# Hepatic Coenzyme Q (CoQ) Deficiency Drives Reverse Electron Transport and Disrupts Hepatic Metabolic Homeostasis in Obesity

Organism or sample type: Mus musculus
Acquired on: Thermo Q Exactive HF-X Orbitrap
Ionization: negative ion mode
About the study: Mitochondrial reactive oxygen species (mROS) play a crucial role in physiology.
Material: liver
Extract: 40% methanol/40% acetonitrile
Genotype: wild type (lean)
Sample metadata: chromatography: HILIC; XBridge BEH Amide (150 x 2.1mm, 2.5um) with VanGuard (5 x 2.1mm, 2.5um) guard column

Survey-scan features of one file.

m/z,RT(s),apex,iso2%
428.993,298,7.7e4,-
196.025,298,4.5e4,-
575.990,298,3.5e4,-
124.029,298,3.3e4,-
368.863,298,3.3e4,-
370.861,298,2.8e4,-
683.996,298,2.3e4,-
517.013,298,2.1e4,-
545.011,298,2.1e4,-
182.921,299,5.1e4,-
286.978,299,4.4e4,-
281.928,299,3.7e4,-
510.996,299,3.3e4,-
273.008,299,2.5e4,-
135.971,299,2.3e4,-
533.979,299,2.1e4,-
291.044,299,1.8e4,-
124.057,300,9.7e4,-
124.083,300,9.1e4,-
123.932,300,6.4e4,-
223.904,300,5.1e4,-
347.113,300,4.0e4,-
468.986,300,1.9e4,-
123.983,301,1.6e5,-
126.905,301,2.3e4,-
125.013,303,6.3e4,-
558.980,303,6.0e4,-
121.004,303,5.7e4,-
500.004,303,5.6e4,-
668.030,303,4.5e4,-
711.995,303,3.5e4,-
124.197,303,2.8e4,-
624.066,303,2.2e4,-
598.973,303,2.1e4,-
266.019,303,2.0e4,-
304.034,303,1.9e4,-
124.135,303,1.8e4,-
418.001,304,1.9e5,-
112.923,304,1.2e5,-
353.007,304,1.2e5,-
288.014,304,1.1e5,-
124.058,304,1.1e5,-
521.033,304,1.0e5,-
123.957,304,7.0e4,-
493.987,304,5.2e4,-
123.057,304,5.1e4,-
81.953,304,4.9e4,-
435.010,304,4.9e4,-
123.946,304,4.3e4,-
646.048,304,3.8e4,-
396.019,304,3.2e4,-
690.013,304,3.2e4,-
124.068,304,3.0e4,-
123.990,304,2.8e4,-
272.003,304,2.8e4,-
705.978,304,2.8e4,-
126.905,304,2.6e4,-
386.983,304,2.6e4,-
640.983,304,2.5e4,-
536.998,304,2.4e4,-
116.035,304,2.4e4,-
185.155,304,2.4e4,-
793.047,304,2.3e4,-
213.015,304,1.9e4,-
137.072,304,1.8e4,-
543.015,305,1.0e5,-
82.030,305,9.1e4,-
564.997,305,9.0e4,-
293.176,305,5.0e4,-
123.667,305,4.1e4,-
123.880,305,3.4e4,-
123.986,305,2.8e4,-
451.976,305,2.8e4,-
771.065,305,2.1e4,-
411.984,308,9.0e4,-
499.051,308,7.7e4,-
105.955,308,6.9e4,-
419.996,308,2.5e4,-
221.082,308,1.8e4,-
125.004,309,2.1e5,-
121.030,309,1.9e5,-
346.990,309,1.4e5,-
143.108,309,8.2e4,-
88.040,309,6.9e4,-
106.981,309,5.9e4,-
239.986,309,3.8e4,-
304.980,309,3.0e4,-
487.142,309,2.7e4,-
173.118,309,2.7e4,-
96.009,309,2.3e4,-
98.973,309,2.2e4,-
180.924,310,2.1e5,-
304.071,310,2.0e5,-
128.035,310,1.4e5,-
364.000,310,1.3e5,-
334.081,310,1.0e5,-
321.989,310,3.9e4,-
287.128,310,2.7e4,-
131.046,310,2.7e4,-
439.986,310,2.1e4,-
